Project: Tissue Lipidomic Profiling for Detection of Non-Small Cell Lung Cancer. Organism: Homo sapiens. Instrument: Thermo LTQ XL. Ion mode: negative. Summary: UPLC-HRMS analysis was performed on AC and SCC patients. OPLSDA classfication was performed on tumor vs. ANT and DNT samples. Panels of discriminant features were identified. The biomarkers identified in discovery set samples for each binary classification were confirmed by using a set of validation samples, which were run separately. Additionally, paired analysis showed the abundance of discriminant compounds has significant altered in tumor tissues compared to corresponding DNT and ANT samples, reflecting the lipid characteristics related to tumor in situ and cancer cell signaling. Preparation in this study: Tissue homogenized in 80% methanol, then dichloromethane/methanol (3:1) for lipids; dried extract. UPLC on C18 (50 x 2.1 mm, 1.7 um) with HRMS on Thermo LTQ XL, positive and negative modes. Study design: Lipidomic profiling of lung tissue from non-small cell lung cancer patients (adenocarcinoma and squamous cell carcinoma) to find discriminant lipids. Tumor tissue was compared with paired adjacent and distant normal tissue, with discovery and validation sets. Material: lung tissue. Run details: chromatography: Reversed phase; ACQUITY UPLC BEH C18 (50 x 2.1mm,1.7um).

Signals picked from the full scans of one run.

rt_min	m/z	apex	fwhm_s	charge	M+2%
5.85	700.9097	7.6e4	37	-	-
5.89	799.5493	8.2e5	10	1	15
5.89	902.5773	5.2e5	10	1	-
5.89	970.6032	2.8e5	10	1	-
5.89	729.5088	2.5e5	10	-	-
5.89	606.5111	2.1e5	23	-	-
5.92	847.5344	4.2e5	10	1	-
5.92	733.5033	2.8e5	10	1	-
5.92	792.5568	1.3e5	10	-	-
5.92	144.0192	1.1e5	94	-	-
5.92	235.0628	1.1e5	29	-	-
5.92	158.0350	1.0e5	86	-	-
5.92	185.0459	9.0e4	27	-	-
5.92	123.9008	8.5e4	35	-	-
5.92	132.0192	8.1e4	22	-	-
5.96	249.9781	7.9e5	16	-	-
5.96	132.8667	5.8e5	10	-	-
5.96	178.9770	4.6e5	22	-	-
5.96	920.5647	3.6e5	10	1	-
5.96	842.5482	2.2e5	8	-	-
5.96	136.8620	2.1e5	8	-	-
5.96	783.5189	1.8e5	10	-	-
5.96	210.8838	1.8e5	8	-	-
5.96	251.0353	1.7e5	42	-	-
5.96	798.5691	1.5e5	8	-	-
5.96	221.0244	1.3e5	25	-	-
5.96	755.5248	1.1e5	10	-	-
5.96	212.8813	1.0e5	28	-	-
5.96	169.0511	8.1e4	20	-	-
5.99	371.1368	7.2e5	12	1	-
5.99	723.4972	6.0e5	8	1	-
5.99	128.0090	5.3e5	20	-	-
5.99	791.4888	5.1e5	8	1	-
5.99	455.1025	3.5e5	8	1	-
5.99	248.9604	2.5e5	10	-	-
5.99	685.4823	1.9e5	8	1	-
5.99	776.6209	1.5e5	14	-	-
5.99	780.5587	1.2e5	14	-	-
5.99	239.0285	1.2e5	18	-	-
5.99	768.5167	1.2e5	32	-	-
